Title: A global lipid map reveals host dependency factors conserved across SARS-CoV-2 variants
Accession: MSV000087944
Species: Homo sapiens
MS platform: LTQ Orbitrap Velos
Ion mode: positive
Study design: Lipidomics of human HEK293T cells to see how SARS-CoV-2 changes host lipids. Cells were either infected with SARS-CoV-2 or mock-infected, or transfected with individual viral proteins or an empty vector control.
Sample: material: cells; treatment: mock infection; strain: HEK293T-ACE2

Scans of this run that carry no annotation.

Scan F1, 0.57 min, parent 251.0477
233.114 100
117.100 36
193.140 17
209.067 13
210.028 10
177.141 10
149.117 10
195.141 7
175.185 5
198.167 5
236.271 5
139.044 3

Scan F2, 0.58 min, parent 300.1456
283.314 100
242.031 22
264.277 9
259.053 9
258.013 8
120.072 7
158.952 5
80.993 5
265.307 4
256.216 4
209.131 4
163.936 4
240.998 4

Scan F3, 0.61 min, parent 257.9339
257.935 100
189.155 28
233.127 27
119.038 26
155.936 24
140.176 24
94.886 23
102.109 23
112.047 23
144.111 23
125.066 22

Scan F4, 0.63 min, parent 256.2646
239.217 100
196.114 73
197.084 69
194.198 32
153.159 32
214.975 27
162.156 26
214.224 14
186.142 11
158.104 8
212.258 7
135.108 6
125.090 6

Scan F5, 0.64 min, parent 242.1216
242.121 100
221.097 2
128.171 1
169.106 1
100.127 1
210.849 1
130.111 1
113.859 1

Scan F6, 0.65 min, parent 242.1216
225.217 100
224.267 64
200.993 30
197.944 24
113.085 13
182.109 9
188.021 8
180.046 7
125.058 7
183.083 5
80.949 5

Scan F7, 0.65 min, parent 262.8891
262.889 100
164.931 10
252.273 7
172.140 6
104.993 6
199.827 6
235.111 5
114.853 5
162.901 5

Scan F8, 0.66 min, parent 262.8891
245.086 100
220.985 25
132.123 21
204.971 15
217.201 14
165.060 12
178.914 11
142.941 9
173.145 8
189.188 7
149.052 7
146.135 7
175.170 6
137.165 6
164.092 6
218.092 5
105.056 5
93.099 5
95.038 4
145.156 4

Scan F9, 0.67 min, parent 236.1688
104.141 100
218.159 29
195.033 14
171.078 9
159.127 6
219.153 6
193.894 5
113.061 4

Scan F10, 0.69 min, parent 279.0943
205.058 100
261.147 92
165.002 48
219.049 33
243.304 20
149.091 17
264.107 15
262.078 14
161.098 7
237.081 7
236.049 6
169.114 6
222.172 6
80.934 5
100.895 5
217.949 4
144.042 3
173.219 3

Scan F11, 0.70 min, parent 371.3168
259.166 100
129.023 54
147.090 33
158.907 28
241.119 25
353.334 17
312.992 11
265.220 10
311.151 10
309.309 9
133.061 8
110.979 8
256.912 6
315.080 6
279.252 6
213.096 5
268.192 5
215.107 5
355.014 4
255.115 4
301.169 4
293.185 4

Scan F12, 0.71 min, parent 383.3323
247.281 100
365.272 55
366.441 32
327.089 23
324.753 16
352.691 13
255.310 12
339.119 12
163.155 11
243.271 10
257.141 9
121.097 8
149.070 7
342.960 6
177.117 6
113.100 5
97.122 5
337.361 5
161.065 5
258.318 5
147.185 4
309.280 4

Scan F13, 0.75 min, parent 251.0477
233.053 100
193.092 38
223.216 31
174.973 29
234.137 28
195.124 23
154.933 22
162.103 20
207.128 19
236.292 17
209.175 16
117.076 14
186.115 12
121.064 10
59.029 10
132.043 9
163.106 8
215.165 7
118.026 7
123.141 7
147.177 6
194.125 5

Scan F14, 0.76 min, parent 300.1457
283.180 100
241.046 37
282.168 31
165.136 27
225.157 14
206.860 14
159.006 12
168.207 11
199.099 11
170.158 9
205.857 8
111.137 7
221.072 6
113.100 6
237.240 6
263.834 6
259.102 5
140.081 5
241.990 5
240.231 5

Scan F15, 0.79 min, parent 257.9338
257.935 100
154.842 42

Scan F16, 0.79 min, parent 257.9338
241.206 100
216.194 47
240.267 44
198.067 38
229.125 28
186.966 27
118.940 18
198.861 14
226.286 7
214.932 4

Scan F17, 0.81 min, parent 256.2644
238.211 100
239.162 48
195.865 47
197.253 40
221.252 38
214.983 32
194.049 26
239.909 23
141.983 23
162.087 19
183.226 15
136.100 13
212.147 12
57.077 11
200.170 9
128.983 7
216.125 7
213.867 7
198.159 6
237.170 6
193.247 5
178.062 4

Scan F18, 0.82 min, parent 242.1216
242.121 100
211.042 1
198.166 1
118.907 1

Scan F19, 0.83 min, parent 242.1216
225.163 100
224.200 38
183.199 32
182.148 23
121.164 12
200.798 9
196.906 6
200.113 5

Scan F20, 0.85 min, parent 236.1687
104.121 100
218.191 27
171.053 12
193.956 11
180.134 9
159.126 4

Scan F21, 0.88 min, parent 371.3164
259.115 100
129.009 35
241.227 19
147.057 18
158.869 13
311.094 10
309.188 10
353.158 9
111.076 7
277.079 5
136.014 5
311.898 4
101.079 4
343.688 4
265.266 3

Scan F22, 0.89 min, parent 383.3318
247.237 100
327.040 46
365.201 46
322.866 22
366.153 22
309.279 21
191.173 20
229.184 20
269.078 20
324.187 13
291.264 13
123.105 12
135.161 11
325.149 11
341.230 10
271.188 9
201.178 9
288.928 8
161.119 8
107.137 7
151.073 6
219.218 6

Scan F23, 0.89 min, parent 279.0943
279.094 100
216.234 3
111.005 3
101.111 3
195.867 2
199.951 2
146.947 2
149.864 2
149.168 2
152.967 2

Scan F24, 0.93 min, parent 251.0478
233.207 100
181.186 13
215.216 11
192.985 8
191.139 6
139.082 6
117.086 5
206.095 5
151.149 5
127.115 4

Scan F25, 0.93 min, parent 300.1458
283.281 100
255.209 30
272.299 25
241.947 24
264.176 20
281.292 19
254.153 17
240.109 16
209.096 15
258.181 15
89.961 13
165.011 13
202.059 11
207.000 11
244.174 10
265.087 8
193.935 6
97.068 6
121.038 5
94.935 5
81.077 3

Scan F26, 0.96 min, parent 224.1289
207.155 100
196.057 45
182.115 42
114.025 38
154.149 27
165.051 27
142.121 26
183.077 22
168.147 19
133.109 9

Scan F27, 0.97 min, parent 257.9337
257.935 100
216.912 50
159.029 28
103.139 26
244.744 25
193.145 25
248.128 25
164.117 23

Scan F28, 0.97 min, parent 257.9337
240.226 100
200.038 61
198.114 40
216.960 39
164.045 38
216.195 38
215.094 35
236.747 30
230.179 23
157.148 21
239.263 17
241.161 14
214.237 11
149.081 8
221.185 4
159.046 3

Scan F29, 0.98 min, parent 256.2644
238.197 100
196.085 80
239.176 56
162.161 46
197.086 29
228.233 23
214.846 22
210.187 20
193.976 19
128.028 18
146.065 17
154.132 17
102.071 16
220.213 15
170.121 11
212.172 9
98.110 8
127.016 8
224.197 6
138.089 6
97.033 5
229.142 5

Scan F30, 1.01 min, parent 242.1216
224.257 100
206.142 64
81.011 58
198.010 26
133.034 25
196.936 24
200.042 24
225.078 18
181.990 18
186.141 9
113.102 4

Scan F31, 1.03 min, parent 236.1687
104.048 100
218.206 38
219.098 11
208.041 7
159.091 6
152.163 6
194.118 5
194.974 4
200.029 4
190.163 3
119.119 3
178.232 3

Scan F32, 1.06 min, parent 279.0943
279.094 100
93.976 3
164.930 3
177.981 3
234.057 3
132.154 3
189.793 3
93.123 3
163.145 3

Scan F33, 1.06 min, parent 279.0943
261.166 100
204.984 53
219.085 22
165.066 22
233.145 19
221.075 15
243.074 13
225.284 12
148.996 11
262.092 11
152.994 11
220.019 9
251.215 9
234.994 9
208.886 8
197.198 8
237.946 7
121.068 7
222.138 7
108.844 6
135.025 6
108.148 5

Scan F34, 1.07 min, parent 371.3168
259.163 100
241.094 48
128.983 40
147.065 26
159.094 19
353.193 17
309.248 12
265.157 6
299.009 6
313.004 5
336.289 5
111.092 5
276.978 5
278.126 4
211.143 3
314.008 3
330.029 3

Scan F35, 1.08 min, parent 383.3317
247.268 100
365.266 69
163.161 46
291.231 32
325.070 32
327.111 31
323.131 30
120.999 24
225.270 22
215.118 18
328.082 17
175.131 15
95.079 14
145.110 13
135.145 13
199.055 12
324.126 11
342.990 11
321.236 9
165.088 9
237.066 9
147.008 8

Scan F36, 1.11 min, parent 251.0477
233.176 100
193.040 48
215.187 35
205.224 25
117.155 18
232.095 15
134.955 11
108.950 10
121.045 9
209.070 9
179.051 9
195.136 7
148.981 5
160.987 5
133.054 4
110.992 4
222.758 4
206.986 4
96.993 3

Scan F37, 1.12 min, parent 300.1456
283.284 100
258.952 29
240.963 26
158.896 19
257.318 16
143.055 15
81.068 13
166.993 12
281.234 10
208.096 10
242.014 7
265.247 6
173.147 5
205.096 3
258.248 3
128.048 3
160.045 3
172.090 3

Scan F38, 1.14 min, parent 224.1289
206.091 100
206.973 54
208.060 37
153.975 23
184.088 19
164.998 18
138.085 16
168.065 16
196.228 15
118.109 14
124.830 12
178.171 10
62.905 8
183.002 6
151.066 5

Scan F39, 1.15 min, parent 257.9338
257.934 100
251.930 37
250.036 36
101.007 36
198.938 35
208.979 31
176.180 29

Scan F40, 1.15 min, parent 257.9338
241.160 100
240.211 97
197.961 67
201.003 60
200.138 40
113.084 38
152.113 37
199.233 34
222.232 33
217.189 28
134.034 23
197.116 15
58.066 13
170.168 12
243.276 10
229.156 10
133.139 8
165.119 7
114.098 6
215.172 5
226.271 4

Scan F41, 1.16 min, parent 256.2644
195.993 100
239.165 57
221.042 53
214.839 35
238.144 25
197.014 17
212.127 16
138.095 14
82.018 8
229.158 6
102.123 5
124.086 4
229.956 3
194.047 3

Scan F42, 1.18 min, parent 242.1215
242.122 100
228.991 1
180.232 1
146.125 1
240.121 1
115.147 1
104.043 1
106.065 1
111.894 1
93.075 1
121.874 1

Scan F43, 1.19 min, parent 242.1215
225.168 100
224.159 35
156.974 26
184.110 21
206.215 16
183.058 11
57.072 8
150.186 7
200.884 6
172.086 6
95.099 5
156.121 3
140.924 3

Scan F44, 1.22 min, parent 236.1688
104.104 100
218.168 33
208.260 20
194.996 19
171.106 17
219.090 14
159.173 12
96.023 5
164.134 4
144.078 3

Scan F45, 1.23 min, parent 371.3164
259.214 100
159.008 38
129.033 37
147.006 34
241.120 17
353.328 16
111.025 13
309.336 11
277.021 10
354.226 9
311.011 9
313.264 8
283.149 8
355.013 8
287.015 6
301.337 4
265.267 4
314.032 4
335.134 4
198.216 3
316.112 3

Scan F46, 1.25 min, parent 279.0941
279.094 100
164.930 3
137.095 3
227.945 3
135.020 3
224.043 3
198.970 3
132.908 3
115.125 2

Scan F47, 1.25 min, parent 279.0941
261.093 100
204.972 82
223.126 39
218.965 33
165.019 24
262.026 24
237.189 19
167.050 18
135.175 17
148.988 14
251.316 13
243.215 10
121.112 10
145.182 8
235.019 7
247.088 6
171.208 5
244.166 5
147.038 4
153.127 4
221.070 4
220.135 4

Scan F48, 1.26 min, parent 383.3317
247.265 100
365.295 64
327.050 34
163.141 27
265.314 16
248.182 15
243.231 13
323.064 12
161.152 9
173.124 8
337.378 7
307.225 7
268.874 7
366.383 6
345.345 6
123.121 5
130.091 5
108.924 5
320.122 5
309.361 5
225.181 5
347.981 5

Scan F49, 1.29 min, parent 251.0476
233.241 100
215.192 22
119.067 21
193.053 20
192.090 13
210.141 11
208.203 11
209.081 10
151.124 8
232.229 8
125.049 7
113.123 7
141.081 6
120.116 6
206.831 4
111.024 4
132.128 4
131.002 3
83.106 3
149.121 3
205.106 3

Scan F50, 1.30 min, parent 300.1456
282.199 100
283.152 94
128.081 21
241.006 19
242.086 19
240.276 18
258.123 15
243.283 12
268.332 12
256.107 11
257.167 8
124.053 8
264.260 7
219.019 7
167.200 7
244.227 7
254.277 6
141.164 6
183.216 6
269.201 6
239.253 6
201.952 5

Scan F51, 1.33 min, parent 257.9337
257.935 100
116.920 41

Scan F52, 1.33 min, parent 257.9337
240.259 100
142.169 59
198.104 51
241.203 49
199.084 47
161.091 40
217.104 35
201.168 32
140.109 28
182.091 18
164.063 18
215.248 18
230.178 17
223.740 14
213.079 14
174.117 13
229.069 13
169.957 10
58.984 4

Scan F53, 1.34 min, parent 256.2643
238.186 100
220.176 43
152.925 29
193.222 28
196.075 24
228.278 21
221.175 18
214.953 18
214.214 17
156.144 17
226.100 16
198.186 14
144.107 14
218.178 13
178.186 11
161.853 11
212.125 11
183.123 9
186.177 9
135.047 9
213.083 7
137.079 5

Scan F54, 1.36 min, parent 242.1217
242.122 100
106.065 2
240.237 2
142.823 1
100.112 1
94.036 1
96.105 1
183.892 1
98.010 1
106.969 1

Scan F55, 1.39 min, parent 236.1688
104.144 100
218.255 14
159.199 12
171.184 12
194.089 7
195.024 5
219.110 4
138.035 3
133.160 3
191.122 3

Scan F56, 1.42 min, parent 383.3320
247.236 100
365.182 84
322.945 63
327.132 44
365.940 38
347.194 32
191.011 17
175.117 15
325.128 15
137.065 14
247.998 13
309.362 11
163.106 10
253.199 9
211.192 9
241.195 9
135.133 9
289.854 9
368.964 9
321.173 9
324.224 8
374.243 8

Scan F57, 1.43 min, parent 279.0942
279.094 100
189.143 3
159.132 3
93.918 2

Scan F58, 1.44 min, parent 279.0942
205.169 100
261.253 69
165.178 23
237.269 15
149.089 11
196.191 10
204.210 8
209.138 8
207.077 7
167.217 7
109.112 6
195.132 6
140.953 4
145.171 4
189.063 3

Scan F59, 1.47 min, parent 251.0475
233.224 100
223.284 33
209.126 32
117.134 31
176.906 24
191.112 18
175.172 17
149.170 14
193.030 14
122.953 13
232.252 11
205.130 11
181.171 10
192.119 10
119.144 8
81.055 8
157.113 8
121.107 7
151.109 7
215.189 6
195.158 6
139.180 5

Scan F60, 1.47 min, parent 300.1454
283.353 100
243.275 32
240.182 12
217.120 12
241.914 8
244.228 8
241.055 7
214.113 6
95.100 5
265.250 5
187.198 5
281.730 5
159.077 5
223.101 5
128.140 4
174.153 4
168.148 4
268.171 4
257.262 3

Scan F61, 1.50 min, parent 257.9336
257.934 100
184.052 39
93.046 38
164.104 35
103.864 33
241.251 33
91.871 32

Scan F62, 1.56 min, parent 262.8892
245.187 100
235.268 16
221.882 14
145.011 11
201.120 11
243.071 10
227.074 10
109.062 10
189.049 10
116.971 9
203.046 8
121.058 8
207.031 8
218.108 7
246.220 6
151.134 5
133.147 5
167.155 4
146.102 3

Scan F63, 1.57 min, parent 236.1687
104.105 100
218.087 25
159.092 11
195.096 7
194.059 7
189.101 6
176.223 6
